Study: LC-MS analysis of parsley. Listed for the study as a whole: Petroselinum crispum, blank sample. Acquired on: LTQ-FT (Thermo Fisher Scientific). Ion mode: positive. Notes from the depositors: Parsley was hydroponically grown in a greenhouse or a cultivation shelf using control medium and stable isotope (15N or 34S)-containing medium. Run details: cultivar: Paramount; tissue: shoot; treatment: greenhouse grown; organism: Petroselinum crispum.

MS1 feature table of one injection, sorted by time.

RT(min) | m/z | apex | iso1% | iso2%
103.22 | 493.2224 | 3.7e4 | - | -
103.22 | 309.1729 | 3.5e4 | - | -
103.22 | 850.0030 | 3.1e4 | - | -
103.25 | 510.2173 | 1.3e5 | - | -
103.25 | 488.2673 | 9.4e4 | 37 | 29
103.25 | 541.3165 | 6.6e4 | 19 | -
103.25 | 581.6053 | 6.2e4 | - | -
103.25 | 502.2948 | 5.9e4 | - | -
103.25 | 526.2154 | 5.6e4 | - | -
103.25 | 559.3299 | 5.2e4 | - | -
103.25 | 613.9162 | 4.7e4 | - | -
103.25 | 480.4593 | 4.3e4 | - | -
103.25 | 526.2211 | 4.2e4 | - | -
103.25 | 690.6538 | 4.0e4 | - | -
103.25 | 571.3276 | 3.6e4 | - | -
103.25 | 552.5262 | 3.4e4 | - | -
103.25 | 489.2661 | 3.4e4 | - | -
103.25 | 490.2756 | 3.3e4 | - | -
103.25 | 509.1950 | 3.1e4 | - | -
103.25 | 1105.0258 | 3.0e4 | - | -
103.25 | 516.3098 | 2.7e4 | - | -
103.28 | 581.2980 | 5.1e4 | 17 | -
103.31 | 875.4458 | 7.2e4 | 46 | 19
103.31 | 597.2718 | 6.2e4 | 20 | -
103.31 | 650.0279 | 5.4e4 | - | -
103.31 | 736.6976 | 3.5e4 | - | -
103.31 | 560.3223 | 3.5e4 | - | -
103.31 | 1381.2646 | 3.4e4 | - | -
103.31 | 859.4723 | 3.0e4 | 45 | -
103.34 | 650.0348 | 4.5e4 | - | -
103.34 | 480.4652 | 3.0e4 | - | -
103.38 | 563.2663 | 6.6e4 | 33 | -
103.41 | 581.5956 | 5.0e4 | - | -
103.41 | 526.2070 | 4.9e4 | - | -
103.41 | 613.9045 | 3.7e4 | - | -
103.41 | 736.6856 | 3.2e4 | - | -
103.41 | 552.5151 | 2.8e4 | - | -
103.44 | 616.4147 | 6.4e4 | - | -
103.50 | 639.4030 | 1.3e5 | 38 | 8
103.50 | 617.4051 | 4.9e4 | 37 | -
103.50 | 205.1950 | 3.5e4 | - | -
103.50 | 480.4422 | 3.3e4 | - | -
103.53 | 655.3773 | 6.2e4 | 43 | -
103.53 | 581.5839 | 4.9e4 | - | -
103.53 | 526.1963 | 4.3e4 | - | -
103.53 | 613.8937 | 3.5e4 | - | -
103.53 | 552.5057 | 2.6e4 | - | -
103.56 | 466.1913 | 4.0e4 | - | -
103.56 | 831.4200 | 3.7e4 | 40 | 23
103.59 | 514.3056 | 8.8e4 | 13 | -
103.59 | 337.1864 | 7.9e4 | 17 | -
103.59 | 537.2717 | 5.2e4 | 19 | -
103.59 | 600.3811 | 3.8e4 | - | -
103.59 | 649.4111 | 3.1e4 | - | -
103.59 | 849.9876 | 2.6e4 | - | -
103.62 | 472.2947 | 1.1e5 | 17 | 10
103.62 | 450.2186 | 5.7e4 | - | -
103.62 | 500.3263 | 4.0e4 | - | -
103.62 | 553.2457 | 3.6e4 | - | -
103.62 | 480.4303 | 3.2e4 | - | -
103.62 | 633.4162 | 3.1e4 | - | -
103.66 | 581.5726 | 5.0e4 | - | -
103.66 | 526.1867 | 4.7e4 | - | -
103.66 | 649.9909 | 4.3e4 | - | -
103.66 | 613.8816 | 3.5e4 | - | -
103.66 | 645.4161 | 3.2e4 | 40 | -
103.66 | 480.4344 | 3.2e4 | - | -
103.66 | 444.2450 | 3.2e4 | 28 | 24
103.66 | 736.6515 | 3.1e4 | - | -
103.66 | 690.6126 | 3.0e4 | - | -
103.66 | 552.4960 | 2.6e4 | - | -
103.79 | 746.5223 | 5.1e4 | 49 | -
103.83 | 610.1851 | 1.2e5 | 39 | 24
103.92 | 601.4248 | 1.1e5 | - | -
103.95 | 565.4051 | 9.8e4 | 47 | -
103.95 | 581.5845 | 4.1e4 | - | -
103.95 | 633.4166 | 3.8e4 | 57 | 12
103.95 | 650.0017 | 3.7e4 | - | -
103.95 | 613.8949 | 2.8e4 | - | -
103.95 | 1381.2146 | 2.8e4 | - | -
103.98 | 602.4297 | 6.9e4 | 21 | -
103.98 | 661.4113 | 5.4e4 | 44 | -
103.98 | 581.5941 | 4.5e4 | - | -
103.98 | 526.2051 | 4.1e4 | - | -
103.98 | 650.0167 | 3.6e4 | - | -
103.98 | 613.9039 | 3.0e4 | - | -
103.98 | 480.4492 | 3.0e4 | - | -
104.01 | 736.6745 | 2.6e4 | - | -
104.08 | 400.2369 | 5.8e4 | - | -
104.08 | 581.5775 | 3.6e4 | - | -
104.11 | 722.4370 | 1.2e5 | 32 | 9
104.11 | 526.1902 | 3.3e4 | - | -
104.15 | 581.5623 | 3.0e4 | - | -
104.15 | 526.1754 | 2.8e4 | - | -
104.22 | 808.5586 | 4.5e4 | 49 | -
104.22 | 581.5450 | 3.3e4 | - | -
104.25 | 581.5560 | 2.6e4 | - | -
104.29 | 488.2899 | 2.9e4 | - | -
104.32 | 459.3262 | 3.8e4 | 31 | -
104.36 | 947.5155 | 3.7e4 | 59 | -
104.39 | 931.5416 | 4.5e4 | 51 | 21
104.39 | 581.5699 | 4.0e4 | - | -
104.39 | 526.1845 | 3.6e4 | - | -
104.39 | 649.9880 | 3.6e4 | - | -
104.39 | 480.4306 | 2.7e4 | - | -
104.42 | 678.4109 | 5.9e4 | 32 | -
104.42 | 585.4523 | 2.8e4 | 37 | -
104.46 | 563.3853 | 5.7e4 | 41 | 9
104.46 | 1031.5863 | 4.1e4 | 60 | -
104.46 | 581.5846 | 3.9e4 | - | -
104.46 | 592.4009 | 3.6e4 | 44 | -
104.46 | 505.3427 | 2.7e4 | 30 | -
104.49 | 487.3214 | 1.1e5 | 33 | -
104.49 | 1047.6147 | 1.0e5 | 74 | 29
104.49 | 411.2534 | 8.4e4 | 23 | -
104.49 | 606.4163 | 6.7e4 | 28 | -
104.49 | 522.3586 | 6.4e4 | 39 | -
104.49 | 393.2428 | 5.3e4 | 25 | -
104.49 | 650.0076 | 3.6e4 | - | -
104.49 | 613.8970 | 2.8e4 | - | -
104.56 | 581.5981 | 4.4e4 | - | -
104.56 | 650.0189 | 3.6e4 | - | -
104.59 | 526.2018 | 3.8e4 | - | -
104.59 | 480.4462 | 2.8e4 | - | -
104.63 | 565.4048 | 3.6e4 | 33 | -
104.63 | 601.4288 | 2.8e4 | 58 | -
104.66 | 371.2218 | 3.3e4 | 14 | -
104.70 | 583.4152 | 1.3e5 | 36 | 8
104.70 | 526.2104 | 3.8e4 | - | -
104.70 | 480.4549 | 2.6e4 | - | -
104.70 | 613.9080 | 2.6e4 | - | -
104.80 | 584.4247 | 3.7e4 | 44 | 12
104.91 | 806.5422 | 6.9e4 | 49 | 12
104.94 | 507.3472 | 7.9e4 | - | -
104.94 | 266.2327 | 2.7e4 | - | -
105.10 | 664.3937 | 5.6e4 | 29 | -
105.14 | 565.1547 | 1.3e5 | 23 | -
105.14 | 651.1548 | 4.0e4 | 32 | -
105.14 | 354.3184 | 3.1e4 | - | -
